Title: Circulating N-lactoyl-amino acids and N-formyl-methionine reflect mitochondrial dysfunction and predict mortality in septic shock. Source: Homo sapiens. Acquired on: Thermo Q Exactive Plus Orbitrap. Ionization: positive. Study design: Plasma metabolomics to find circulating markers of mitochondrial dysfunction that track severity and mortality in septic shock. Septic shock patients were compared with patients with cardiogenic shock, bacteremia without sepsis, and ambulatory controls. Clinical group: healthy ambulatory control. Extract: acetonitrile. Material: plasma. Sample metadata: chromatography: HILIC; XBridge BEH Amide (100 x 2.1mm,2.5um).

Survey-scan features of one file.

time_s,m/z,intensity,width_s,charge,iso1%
278,373.170,8.7e4,10,-,-
278,372.102,3.6e4,7,-,-
279,273.121,6.9e5,5,-,-
279,283.162,6.9e5,5,-,-
279,328.139,3.4e5,8,-,-
279,260.149,3.2e5,5,-,-
279,128.953,2.8e5,7,-,-
279,334.159,2.6e5,8,-,-
279,249.181,2.6e5,5,-,-
279,236.162,2.3e5,5,-,-
279,258.144,8.8e4,5,-,-
279,136.062,6.8e4,91,-,-
279,73.088,6.4e4,5,-,-
279,214.089,6.0e4,31,-,-
280,247.201,7.8e5,6,1,12
280,166.083,2.5e5,6,-,-
280,317.056,1.9e5,13,-,-
280,356.141,1.7e5,16,-,-
280,317.207,1.6e5,6,-,-
280,145.099,9.1e4,10,-,-
280,339.038,6.8e4,6,-,-
280,89.071,6.3e4,54,-,-
282,118.129,5.4e5,5,-,-
282,118.072,4.7e5,7,-,-
282,104.102,2.3e5,13,-,-
282,201.984,1.4e5,6,-,-
282,104.095,1.3e5,16,-,-
282,104.090,6.6e4,14,-,-
283,490.990,1.7e5,5,-,-
283,211.071,1.1e5,12,-,-
284,178.086,4.9e5,6,-,-
284,202.155,4.0e5,6,-,-
284,98.096,3.9e5,6,-,-
284,118.044,3.8e5,10,-,-
284,449.005,1.9e5,9,-,-
284,177.134,1.1e5,12,-,-
284,815.082,9.5e4,6,-,-
284,147.117,7.7e4,17,-,-
284,113.071,7.3e4,15,-,-
284,184.046,5.4e4,11,-,-
284,392.287,3.9e4,9,-,-
285,228.010,8.9e5,8,1,11
285,433.031,8.0e5,9,-,-
285,105.104,6.9e5,8,-,-
285,427.023,5.8e5,8,-,-
285,175.108,5.7e5,7,-,-
285,799.109,5.2e5,7,1,26
285,244.079,3.8e5,12,-,-
285,148.114,2.7e5,19,-,-
285,243.984,2.4e5,8,-,-
285,843.073,1.6e5,8,1,32
285,126.066,1.6e5,5,-,-
285,636.086,1.2e5,6,-,-
285,185.004,1.1e5,8,-,-
285,242.019,5.5e4,5,-,-
285,429.021,4.6e4,6,-,-
285,223.055,3.5e4,5,-,-
285,181.072,3.3e4,5,-,-
286,204.063,7.6e5,6,-,-
286,226.045,6.2e5,8,1,9
286,307.026,5.4e5,8,-,-
286,179.005,2.1e5,6,-,-
286,306.029,1.6e5,8,-,-
286,616.070,1.6e5,7,1,26
286,638.052,1.5e5,8,-,-
286,137.060,1.5e5,6,-,-
286,206.028,1.4e5,6,-,-
286,348.068,1.2e5,7,-,-
286,109.065,8.5e4,9,-,-
286,141.040,7.6e4,9,-,-
286,152.070,6.5e4,11,-,-
286,220.037,6.3e4,6,-,-
286,260.058,4.7e4,5,-,-
286,97.076,4.5e4,17,-,-
286,76.039,3.0e4,5,-,-
288,72.081,8.6e5,5,-,-
288,118.065,4.7e5,7,-,-
288,121.065,3.8e5,7,-,-
288,183.078,3.2e5,6,-,-
288,286.128,3.2e5,6,-,-
288,104.112,3.2e5,9,-,-
288,107.049,2.0e5,8,-,-
288,103.054,1.9e5,7,-,-
288,134.060,1.9e5,8,-,-
288,349.073,1.8e5,7,-,-
288,392.112,1.8e5,5,-,-
288,495.075,1.5e5,9,1,34
288,104.092,1.5e5,6,-,-
288,104.116,1.4e5,6,-,-
288,104.123,1.3e5,6,-,-
288,190.025,1.2e5,5,-,-
288,323.000,9.9e4,8,-,-
288,385.070,8.5e4,6,-,-
288,164.070,7.0e4,5,-,-
288,281.030,6.2e4,6,-,-
288,859.045,5.5e4,6,-,-
288,511.049,4.2e4,5,-,-
289,104.104,8.1e5,18,-,-
289,241.154,3.4e5,6,-,-
289,245.947,2.0e5,11,-,-
289,104.143,1.9e5,7,-,-
289,176.011,1.8e5,6,-,-
289,408.073,1.7e5,7,-,-
289,104.114,1.6e5,6,-,-
289,221.075,1.6e5,9,-,-
289,255.133,1.5e5,6,-,-
289,134.117,1.4e5,41,-,-
289,241.079,1.4e5,5,-,-
289,494.078,9.7e4,6,-,-
289,181.046,8.9e4,7,-,-
289,197.053,7.0e4,7,-,-
289,245.124,6.9e4,11,-,-
289,383.057,6.1e4,5,-,-
289,206.067,6.1e4,9,-,-
289,385.003,5.9e4,8,-,-
290,196.023,7.6e5,8,1,5
290,139.052,4.4e5,7,-,-
290,390.105,2.3e5,7,-,-
290,407.075,2.0e5,9,-,-
290,93.057,1.5e5,6,-,-
290,275.102,1.1e5,5,-,-
290,161.040,9.3e4,5,-,-
290,92.049,9.0e4,7,-,-
290,144.009,7.1e4,6,-,-
291,316.982,3.2e5,4,-,-
291,441.997,3.0e5,4,-,-
291,463.978,2.1e5,4,-,-
291,337.109,1.4e5,6,-,-
291,146.060,6.1e4,39,-,-
291,205.057,5.9e4,8,-,-
292,188.103,8.4e5,7,1,9
292,136.043,7.8e5,8,-,-
292,80.049,7.0e5,13,-,-
292,122.081,6.7e5,14,-,-
292,74.024,4.9e5,6,-,-
292,98.035,3.4e5,8,-,-
292,115.061,2.6e5,9,-,-
292,162.050,2.3e5,8,-,-
292,157.097,2.3e5,6,-,-
292,307.095,1.8e5,5,-,-
292,163.978,1.7e5,8,-,-
292,201.984,1.5e5,8,-,-
292,96.081,1.3e5,7,-,-
292,138.036,1.2e5,9,-,-
292,482.522,1.1e5,6,-,-
292,557.124,1.1e5,4,-,-
292,105.113,7.9e4,4,-,-
292,556.020,7.3e4,6,-,-
292,783.570,7.3e4,9,-,-
292,115.087,5.8e4,11,-,-
292,189.030,5.5e4,7,-,-
292,672.039,5.1e4,6,-,-
292,305.064,4.8e4,7,-,-
292,237.087,4.6e4,13,-,-
292,113.060,3.8e4,5,-,-
292,186.076,3.7e4,12,-,-
293,212.103,8.7e5,6,-,-
293,171.076,5.5e5,4,-,-
293,273.018,4.3e5,9,-,-
293,648.062,3.4e5,6,1,28
293,795.058,3.3e5,7,-,-
293,585.555,2.7e5,5,-,-
293,130.050,2.5e5,7,-,-
293,315.127,2.2e5,7,-,-
293,534.038,1.8e5,6,-,-
293,601.265,1.5e5,6,-,-
293,368.115,1.3e5,6,-,-
293,759.570,9.6e4,14,-,-
293,586.056,8.8e4,5,-,-
293,337.142,8.4e4,6,-,-
293,533.110,8.4e4,5,-,-
293,283.082,7.2e4,6,-,-
293,539.021,5.9e4,6,-,-
293,159.064,5.7e4,9,-,-
293,112.076,4.1e4,11,-,-
293,89.079,4.1e4,21,-,-
295,493.130,8.8e5,6,1,17
295,618.144,4.9e5,6,-,-
295,127.021,3.9e5,7,-,-
295,218.092,3.9e5,7,-,-
295,501.065,3.0e5,6,-,-
295,104.082,2.9e5,7,-,-
295,143.048,2.7e5,6,-,-
295,743.158,2.7e5,5,-,-
295,659.053,2.4e5,5,-,-
295,596.546,2.2e5,5,1,46
295,376.051,2.1e5,6,-,-
295,127.019,2.0e5,7,-,-
295,158.081,1.9e5,6,-,-
295,140.071,1.9e5,6,-,-
295,626.080,1.7e5,5,-,-
295,159.113,1.6e5,12,-,-
295,620.141,1.4e5,5,-,-
295,256.129,1.3e5,6,-,-
295,147.076,1.3e5,13,-,-
295,253.032,1.1e5,6,-,-
295,134.081,1.1e5,8,-,-
295,99.066,1.1e5,6,-,-
295,765.140,8.8e4,5,-,-
295,103.050,8.3e4,12,-,-
